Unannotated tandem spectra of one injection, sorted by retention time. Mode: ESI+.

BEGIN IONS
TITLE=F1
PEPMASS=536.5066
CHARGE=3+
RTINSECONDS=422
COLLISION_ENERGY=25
167.056 26
256.264 128
299.063 122
301.543 32
307.264 69
330.843 16
359.030 22
415.040 25
503.109 28
536.506 999
END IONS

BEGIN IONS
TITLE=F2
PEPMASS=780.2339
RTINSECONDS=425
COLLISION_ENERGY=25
91.058 76
184.074 999
185.078 129
301.061 102
355.071 105
356.071 106
357.070 215
358.069 99
359.072 68
361.028 142
END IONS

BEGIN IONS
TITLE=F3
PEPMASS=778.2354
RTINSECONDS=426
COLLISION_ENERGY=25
184.074 999
223.065 71
285.011 62
299.062 113
301.061 68
355.072 221
356.072 98
357.070 193
359.030 98
361.028 92
END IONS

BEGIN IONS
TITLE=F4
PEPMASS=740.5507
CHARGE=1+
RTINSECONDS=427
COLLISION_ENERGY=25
88.113 999
184.074 98
END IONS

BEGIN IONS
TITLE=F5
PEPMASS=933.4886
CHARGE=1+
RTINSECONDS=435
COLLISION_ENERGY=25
509.203 42
865.500 999
END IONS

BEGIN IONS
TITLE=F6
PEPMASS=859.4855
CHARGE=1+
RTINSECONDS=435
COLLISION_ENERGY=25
367.196 137
457.206 61
475.217 280
503.189 999
521.206 153
599.506 335
859.482 177
END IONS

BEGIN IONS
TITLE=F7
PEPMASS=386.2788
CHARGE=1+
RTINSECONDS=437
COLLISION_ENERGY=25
79.055 250
81.071 165
91.055 258
93.071 293
95.087 234
105.071 198
131.087 155
145.102 150
357.848 160
386.279 999
END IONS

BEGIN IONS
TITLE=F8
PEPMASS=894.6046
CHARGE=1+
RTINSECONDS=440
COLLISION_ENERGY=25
86.097 85
146.983 62
184.074 999
643.472 223
767.463 85
826.539 161
894.597 49
END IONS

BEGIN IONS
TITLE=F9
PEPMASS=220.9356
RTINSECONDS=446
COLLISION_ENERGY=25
90.978 999
END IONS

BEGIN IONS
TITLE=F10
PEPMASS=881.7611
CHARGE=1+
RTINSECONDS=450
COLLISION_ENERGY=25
97.970 30
184.074 74
283.019 110
577.523 47
579.539 29
580.543 52
599.503 88
608.574 30
625.518 56
881.759 999
END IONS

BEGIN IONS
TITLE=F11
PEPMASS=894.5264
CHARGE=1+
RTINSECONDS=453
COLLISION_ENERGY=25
86.097 190
146.982 222
184.074 108
283.021 43
621.488 64
643.473 999
767.465 495
826.539 902
END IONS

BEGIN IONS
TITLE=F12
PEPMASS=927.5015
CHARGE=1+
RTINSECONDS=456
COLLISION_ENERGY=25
286.992 999
305.003 58
927.501 846
END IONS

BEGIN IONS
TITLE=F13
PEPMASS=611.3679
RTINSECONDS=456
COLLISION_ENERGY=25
239.096 56
299.063 40
300.066 42
355.071 148
356.072 226
443.179 160
499.242 999
555.305 404
611.365 112
END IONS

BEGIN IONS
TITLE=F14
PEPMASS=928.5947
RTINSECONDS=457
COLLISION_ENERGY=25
286.991 711
287.995 105
313.275 70
623.507 999
END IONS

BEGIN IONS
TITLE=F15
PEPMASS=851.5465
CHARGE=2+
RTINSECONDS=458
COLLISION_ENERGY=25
86.097 263
146.982 382
184.074 436
577.522 325
643.473 971
693.489 999
767.465 555
817.480 435
826.540 701
876.556 550
END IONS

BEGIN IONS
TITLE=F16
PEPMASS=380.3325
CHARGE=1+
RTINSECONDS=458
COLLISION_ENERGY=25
82.072 6
95.080 13
95.086 13
102.129 19
172.112 14
174.128 6
193.178 6
380.333 999
END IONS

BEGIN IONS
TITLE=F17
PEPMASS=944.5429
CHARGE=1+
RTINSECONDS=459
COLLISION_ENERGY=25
86.097 129
146.982 167
671.507 40
693.488 999
817.482 387
876.555 534
END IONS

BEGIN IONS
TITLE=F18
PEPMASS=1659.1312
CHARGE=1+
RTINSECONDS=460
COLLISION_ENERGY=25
86.097 62
184.074 999
804.558 86
854.573 84
END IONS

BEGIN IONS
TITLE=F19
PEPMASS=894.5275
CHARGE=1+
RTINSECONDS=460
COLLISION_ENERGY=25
86.097 143
146.982 190
621.490 93
643.473 999
767.466 634
826.539 867
835.452 40
END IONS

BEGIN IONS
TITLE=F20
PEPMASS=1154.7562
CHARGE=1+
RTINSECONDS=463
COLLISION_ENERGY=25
219.175 324
221.118 376
415.177 361
563.229 412
579.225 999
635.288 626
691.352 647
745.289 893
747.412 555
801.350 373
END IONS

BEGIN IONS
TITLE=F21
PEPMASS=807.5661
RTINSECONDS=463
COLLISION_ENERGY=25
86.097 58
184.074 999
185.078 311
186.079 193
807.564 53
END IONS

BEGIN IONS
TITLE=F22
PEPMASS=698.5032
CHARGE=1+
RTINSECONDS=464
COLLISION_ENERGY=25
105.071 999
111.045 43
129.055 92
413.327 83
515.372 60
653.442 77
END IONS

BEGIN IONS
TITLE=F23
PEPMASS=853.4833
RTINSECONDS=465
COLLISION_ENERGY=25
184.074 111
437.206 64
509.206 94
510.209 90
551.504 73
579.538 131
670.491 84
765.447 169
766.451 999
853.476 220
END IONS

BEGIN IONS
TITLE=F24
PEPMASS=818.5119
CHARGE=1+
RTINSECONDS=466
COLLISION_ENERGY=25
86.097 260
162.956 492
184.074 999
337.274 164
339.290 182
635.439 91
759.438 605
818.507 626
END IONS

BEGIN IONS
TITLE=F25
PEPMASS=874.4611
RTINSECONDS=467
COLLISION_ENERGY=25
184.075 70
437.205 256
509.206 109
531.191 64
618.223 57
787.430 999
806.475 49
874.461 860
END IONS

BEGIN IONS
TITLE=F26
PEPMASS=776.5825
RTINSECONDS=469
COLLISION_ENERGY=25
86.097 165
146.982 328
184.074 358
285.244 56
571.474 102
593.456 999
717.450 476
END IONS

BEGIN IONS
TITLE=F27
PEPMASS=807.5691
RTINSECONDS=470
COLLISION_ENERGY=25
86.097 53
184.074 999
185.078 235
186.079 121
807.562 55
END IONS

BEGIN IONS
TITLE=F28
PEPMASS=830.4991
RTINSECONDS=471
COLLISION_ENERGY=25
86.097 50
184.074 999
END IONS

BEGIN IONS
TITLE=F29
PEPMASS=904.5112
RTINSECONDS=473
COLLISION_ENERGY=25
95.086 54
203.180 55
286.991 228
313.274 459
599.505 999
904.503 226
END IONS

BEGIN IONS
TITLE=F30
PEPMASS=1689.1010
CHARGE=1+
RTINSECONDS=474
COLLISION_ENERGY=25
86.097 41
184.074 999
830.575 175
END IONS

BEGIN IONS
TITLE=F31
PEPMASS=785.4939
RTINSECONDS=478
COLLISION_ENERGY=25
120.969 177
164.009 315
184.074 161
185.077 75
186.079 93
622.493 173
643.473 70
644.475 999
742.453 338
785.492 353
END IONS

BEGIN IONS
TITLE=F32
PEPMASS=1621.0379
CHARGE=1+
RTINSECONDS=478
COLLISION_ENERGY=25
184.074 104
526.330 41
621.490 999
622.493 238
END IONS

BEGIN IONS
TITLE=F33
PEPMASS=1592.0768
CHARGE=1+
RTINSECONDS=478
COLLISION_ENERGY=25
184.074 999
830.573 198
END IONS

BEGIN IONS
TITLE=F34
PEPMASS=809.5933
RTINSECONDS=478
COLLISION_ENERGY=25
81.071 41
86.097 48
95.086 45
184.074 999
185.077 152
623.506 68
624.509 675
809.600 67
END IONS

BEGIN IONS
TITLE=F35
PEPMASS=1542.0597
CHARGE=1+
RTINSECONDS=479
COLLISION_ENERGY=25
184.074 999
780.556 268
END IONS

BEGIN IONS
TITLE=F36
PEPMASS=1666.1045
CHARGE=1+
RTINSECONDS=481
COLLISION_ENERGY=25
86.097 42
184.074 999
780.556 178
END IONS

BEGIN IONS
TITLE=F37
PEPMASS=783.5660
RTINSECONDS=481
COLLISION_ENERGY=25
86.097 50
184.074 999
185.078 304
186.079 206
783.567 79
END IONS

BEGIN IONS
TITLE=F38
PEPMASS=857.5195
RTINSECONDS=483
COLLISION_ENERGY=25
86.097 57
184.074 999
185.078 84
283.020 843
575.506 156
597.488 70
857.513 158
END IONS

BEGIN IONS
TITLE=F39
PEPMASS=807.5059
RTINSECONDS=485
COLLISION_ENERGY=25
86.097 50
184.074 999
185.078 133
207.999 96
END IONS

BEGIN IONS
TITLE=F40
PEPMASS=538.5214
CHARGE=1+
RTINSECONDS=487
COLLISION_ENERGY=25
256.264 294
309.280 217
538.522 999
END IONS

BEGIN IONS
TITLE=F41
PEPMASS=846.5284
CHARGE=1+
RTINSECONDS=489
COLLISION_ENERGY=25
86.096 146
146.983 343
184.074 81
573.491 145
595.473 716
719.466 502
778.540 999
787.463 56
END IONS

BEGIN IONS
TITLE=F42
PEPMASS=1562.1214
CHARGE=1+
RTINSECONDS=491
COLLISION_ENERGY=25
184.074 999
756.557 108
806.573 107
END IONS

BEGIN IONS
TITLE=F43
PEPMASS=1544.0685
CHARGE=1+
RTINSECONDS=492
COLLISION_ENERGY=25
184.074 999
756.557 211
END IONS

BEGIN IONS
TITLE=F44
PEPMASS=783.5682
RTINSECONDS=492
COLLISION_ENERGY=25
86.097 61
184.074 999
185.078 337
186.079 229
783.568 78
END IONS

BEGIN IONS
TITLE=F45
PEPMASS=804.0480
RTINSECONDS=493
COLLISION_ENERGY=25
86.097 284
146.983 605
184.074 205
595.473 184
619.473 141
620.476 999
645.488 252
719.466 112
744.469 438
778.541 118
END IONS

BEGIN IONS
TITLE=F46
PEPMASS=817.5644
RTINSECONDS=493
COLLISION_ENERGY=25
86.097 192
146.983 151
184.074 999
473.201 56
502.330 186
526.331 292
645.487 245
646.491 56
647.494 81
769.479 110
END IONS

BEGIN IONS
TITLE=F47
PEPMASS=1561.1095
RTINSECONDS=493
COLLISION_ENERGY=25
86.097 60
184.074 999
780.557 151
781.560 50
END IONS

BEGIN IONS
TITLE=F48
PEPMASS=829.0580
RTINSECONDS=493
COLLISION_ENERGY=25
86.097 158
146.982 320
337.275 43
623.507 74
645.488 999
769.481 395
END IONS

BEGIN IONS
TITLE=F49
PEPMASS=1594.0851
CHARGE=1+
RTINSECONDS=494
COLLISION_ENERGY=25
86.097 61
184.074 999
806.573 211
END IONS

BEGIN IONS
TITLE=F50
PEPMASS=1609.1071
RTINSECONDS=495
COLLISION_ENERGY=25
86.097 427
146.982 470
619.472 918
645.488 999
743.466 529
769.481 498
802.539 880
803.542 237
828.555 901
829.558 245
END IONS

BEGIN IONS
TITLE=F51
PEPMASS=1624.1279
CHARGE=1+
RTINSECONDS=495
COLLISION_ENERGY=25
86.097 176
146.982 90
184.074 999
198.090 106
526.331 123
645.488 141
806.573 103
818.575 93
828.554 129
829.557 88
END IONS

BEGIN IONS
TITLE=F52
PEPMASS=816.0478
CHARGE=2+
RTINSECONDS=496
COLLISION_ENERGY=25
86.097 355
146.982 503
184.074 496
619.473 977
645.489 999
646.491 241
743.466 562
769.481 488
802.539 693
828.555 682
END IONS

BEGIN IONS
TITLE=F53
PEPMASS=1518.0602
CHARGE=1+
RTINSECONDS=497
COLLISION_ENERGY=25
86.097 40
146.983 47
184.074 999
595.472 49
596.477 43
778.539 60
779.543 75
780.557 255
END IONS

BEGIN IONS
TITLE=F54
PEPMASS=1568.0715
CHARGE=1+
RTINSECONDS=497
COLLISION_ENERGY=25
86.097 112
146.982 134
184.074 999
645.488 182
646.492 172
769.482 98
770.485 102
780.556 140
828.555 175
829.558 215
END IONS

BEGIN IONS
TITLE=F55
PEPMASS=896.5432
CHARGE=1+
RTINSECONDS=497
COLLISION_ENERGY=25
86.097 172
146.982 269
184.074 101
337.276 41
524.315 47
623.509 110
645.488 999
769.481 568
828.555 965
END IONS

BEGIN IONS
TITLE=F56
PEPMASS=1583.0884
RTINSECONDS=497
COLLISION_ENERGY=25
86.097 270
146.982 276
184.074 401
597.490 80
619.473 968
620.477 202
743.466 543
744.468 126
802.539 999
803.542 269
END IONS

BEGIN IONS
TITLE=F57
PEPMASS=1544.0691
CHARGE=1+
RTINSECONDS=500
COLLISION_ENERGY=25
86.097 44
184.074 999
780.555 67
781.558 60
782.463 55
806.569 91
END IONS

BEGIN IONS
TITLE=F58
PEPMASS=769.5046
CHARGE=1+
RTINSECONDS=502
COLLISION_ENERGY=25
184.074 375
185.078 42
195.004 999
575.505 153
597.488 126
769.500 198
END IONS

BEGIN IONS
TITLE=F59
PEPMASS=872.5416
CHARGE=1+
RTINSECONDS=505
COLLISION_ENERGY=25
86.097 138
146.982 346
184.074 66
502.334 55
599.507 147
621.488 783
745.481 538
804.555 999
END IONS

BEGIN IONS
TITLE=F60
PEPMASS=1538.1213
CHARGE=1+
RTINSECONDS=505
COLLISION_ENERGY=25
184.074 999
756.557 101
782.573 101
END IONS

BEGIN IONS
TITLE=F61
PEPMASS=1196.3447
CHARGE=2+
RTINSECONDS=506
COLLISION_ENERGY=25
86.097 175
146.982 405
184.074 78
599.507 119
621.489 687
622.492 264
745.481 481
746.485 233
804.555 999
805.558 498
END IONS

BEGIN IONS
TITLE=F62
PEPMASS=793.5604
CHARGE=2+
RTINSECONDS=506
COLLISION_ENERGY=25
86.097 98
146.982 112
184.074 999
502.331 278
576.512 116
621.489 171
624.509 162
782.571 96
793.560 154
804.554 193
END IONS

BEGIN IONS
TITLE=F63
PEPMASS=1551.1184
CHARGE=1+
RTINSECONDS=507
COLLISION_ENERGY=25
86.097 50
184.074 999
768.558 100
782.573 107
END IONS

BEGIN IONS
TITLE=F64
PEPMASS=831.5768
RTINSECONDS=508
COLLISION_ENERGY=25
86.097 73
184.074 999
185.078 113
831.575 75
END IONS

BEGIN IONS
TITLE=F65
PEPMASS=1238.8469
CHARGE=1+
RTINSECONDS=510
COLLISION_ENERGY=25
184.074 76
259.171 999
1238.848 181
END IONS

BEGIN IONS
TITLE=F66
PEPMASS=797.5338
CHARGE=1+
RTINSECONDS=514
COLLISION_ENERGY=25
86.097 70
120.967 202
184.074 999
185.078 290
186.079 193
339.291 575
361.273 90
459.250 919
END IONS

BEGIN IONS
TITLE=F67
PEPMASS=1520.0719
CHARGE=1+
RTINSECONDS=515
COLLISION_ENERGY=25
184.074 999
756.558 210
782.470 51
END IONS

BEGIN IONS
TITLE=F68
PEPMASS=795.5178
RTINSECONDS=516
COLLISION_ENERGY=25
86.097 54
184.074 999
185.078 109
END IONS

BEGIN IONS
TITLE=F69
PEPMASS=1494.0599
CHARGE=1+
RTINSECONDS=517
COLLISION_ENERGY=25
184.074 999
756.558 279
778.541 50
779.542 55
END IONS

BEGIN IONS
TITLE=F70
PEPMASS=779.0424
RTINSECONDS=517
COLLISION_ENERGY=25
86.097 185
146.982 487
463.224 42
573.490 155
595.472 999
719.465 487
END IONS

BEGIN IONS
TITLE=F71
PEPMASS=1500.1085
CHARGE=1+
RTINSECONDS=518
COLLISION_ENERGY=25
184.074 999
744.558 95
756.558 94
END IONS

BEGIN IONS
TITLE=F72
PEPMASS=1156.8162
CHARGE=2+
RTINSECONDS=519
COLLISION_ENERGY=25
86.097 137
146.983 221
184.075 168
301.546 121
595.473 513
596.473 98
719.465 480
720.468 102
778.540 999
779.544 158
END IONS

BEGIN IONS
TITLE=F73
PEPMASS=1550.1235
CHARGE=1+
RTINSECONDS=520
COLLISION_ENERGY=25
184.074 999
744.558 116
806.573 120
END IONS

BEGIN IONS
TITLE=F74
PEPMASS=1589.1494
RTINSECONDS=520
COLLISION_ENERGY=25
86.097 45
184.074 999
782.573 78
806.573 80
END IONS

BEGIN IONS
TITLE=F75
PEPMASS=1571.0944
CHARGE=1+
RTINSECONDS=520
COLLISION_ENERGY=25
184.074 999
806.573 205
807.576 61
END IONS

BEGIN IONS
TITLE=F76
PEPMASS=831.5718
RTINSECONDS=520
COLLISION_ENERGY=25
86.097 235
146.983 409
184.074 999
626.518 122
646.493 210
647.496 410
648.500 881
771.488 147
772.493 584
831.568 521
END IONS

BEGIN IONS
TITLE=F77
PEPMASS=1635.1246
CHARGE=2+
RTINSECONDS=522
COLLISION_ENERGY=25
86.097 153
146.982 109
198.090 49
623.506 74
645.488 762
646.492 117
769.481 593
770.485 105
828.554 999
829.558 192
END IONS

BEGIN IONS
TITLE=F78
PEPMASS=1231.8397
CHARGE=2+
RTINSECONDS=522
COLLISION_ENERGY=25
86.097 165
146.983 142
623.506 95
645.488 879
646.493 142
769.481 627
770.484 105
828.555 999
829.559 205
1231.829 58
END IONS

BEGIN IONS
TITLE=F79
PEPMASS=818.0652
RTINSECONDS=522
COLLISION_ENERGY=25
86.098 173
146.983 84
184.074 999
478.330 163
550.330 326
551.334 65
623.503 59
645.490 247
769.480 168
806.569 84
END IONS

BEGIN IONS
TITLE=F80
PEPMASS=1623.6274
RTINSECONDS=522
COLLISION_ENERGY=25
86.097 198
184.074 999
198.090 144
478.331 116
550.331 251
645.488 317
769.481 215
806.573 198
828.554 357
1220.343 65
END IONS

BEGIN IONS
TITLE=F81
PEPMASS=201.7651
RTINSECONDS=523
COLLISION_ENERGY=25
113.993 957
168.043 999
181.949 830
191.014 900
END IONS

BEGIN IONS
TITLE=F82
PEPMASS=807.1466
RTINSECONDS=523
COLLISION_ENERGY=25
86.097 50
184.074 999
END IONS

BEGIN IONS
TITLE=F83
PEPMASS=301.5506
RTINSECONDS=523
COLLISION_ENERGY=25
124.926 999
144.887 908
172.048 845
197.223 778
END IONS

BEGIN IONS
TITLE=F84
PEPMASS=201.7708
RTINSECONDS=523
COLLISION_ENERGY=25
92.733 772
98.045 847
119.203 841
126.218 999
167.343 820
169.327 725
END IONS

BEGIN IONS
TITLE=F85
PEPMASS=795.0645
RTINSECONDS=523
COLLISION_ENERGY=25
86.097 48
184.074 999
END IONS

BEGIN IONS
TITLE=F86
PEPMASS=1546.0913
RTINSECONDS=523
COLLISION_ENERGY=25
184.074 999
806.573 236
END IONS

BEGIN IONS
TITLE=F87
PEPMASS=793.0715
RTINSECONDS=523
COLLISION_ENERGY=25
86.098 69
184.074 999
185.078 99
186.079 41
339.291 190
493.390 42
623.505 72
649.519 62
651.530 45
END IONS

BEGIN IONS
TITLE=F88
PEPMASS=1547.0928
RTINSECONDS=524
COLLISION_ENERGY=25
184.074 999
806.573 199
807.576 57
END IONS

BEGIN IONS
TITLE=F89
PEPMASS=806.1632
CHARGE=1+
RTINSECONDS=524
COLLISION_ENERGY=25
184.074 999
187.087 55
592.166 58
END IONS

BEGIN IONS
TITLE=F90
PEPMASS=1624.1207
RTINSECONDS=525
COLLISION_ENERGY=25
86.097 229
184.074 999
198.090 190
478.332 160
550.332 310
645.488 267
769.481 176
806.573 150
828.553 300
829.556 91
END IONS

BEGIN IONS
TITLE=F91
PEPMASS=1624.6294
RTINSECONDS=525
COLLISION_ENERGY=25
86.097 232
184.074 999
198.090 195
478.331 157
550.331 294
645.488 247
769.481 158
806.573 143
828.553 262
829.556 142
END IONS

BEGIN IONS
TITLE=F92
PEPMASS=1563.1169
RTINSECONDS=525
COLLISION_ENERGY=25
86.097 41
184.074 999
756.558 95
806.573 97
END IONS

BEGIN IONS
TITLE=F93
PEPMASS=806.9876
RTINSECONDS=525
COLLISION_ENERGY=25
86.097 55
184.074 999
END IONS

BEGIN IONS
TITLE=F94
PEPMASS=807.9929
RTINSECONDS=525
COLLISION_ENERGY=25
86.097 54
184.074 999
185.078 128
END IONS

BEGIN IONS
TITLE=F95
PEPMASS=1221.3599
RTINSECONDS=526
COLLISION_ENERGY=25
86.097 166
184.074 999
478.331 103
550.332 189
645.489 273
646.492 133
769.481 157
806.573 115
828.554 199
829.558 122
END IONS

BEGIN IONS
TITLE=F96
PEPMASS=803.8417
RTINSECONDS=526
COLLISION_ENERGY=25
86.097 93
133.138 53
184.074 999
310.805 59
385.875 57
620.473 103
662.525 493
744.459 72
END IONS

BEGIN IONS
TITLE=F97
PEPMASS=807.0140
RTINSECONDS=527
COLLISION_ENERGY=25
86.097 45
184.074 999
END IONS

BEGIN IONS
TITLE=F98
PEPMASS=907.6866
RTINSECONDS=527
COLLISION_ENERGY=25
86.097 92
184.074 999
283.021 86
355.071 72
359.031 76
479.336 83
550.330 147
551.334 167
806.570 175
861.497 147
END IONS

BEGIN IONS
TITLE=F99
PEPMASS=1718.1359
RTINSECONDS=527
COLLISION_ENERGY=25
184.074 999
806.573 184
END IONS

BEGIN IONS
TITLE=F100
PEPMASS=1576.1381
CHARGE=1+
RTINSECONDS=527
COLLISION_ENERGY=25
184.074 999
770.575 92
806.573 99
END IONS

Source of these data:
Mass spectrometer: Thermo Q Exactive Plus Orbitrap
Run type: pooled QC
Method: positive mode, reversed phase C18
This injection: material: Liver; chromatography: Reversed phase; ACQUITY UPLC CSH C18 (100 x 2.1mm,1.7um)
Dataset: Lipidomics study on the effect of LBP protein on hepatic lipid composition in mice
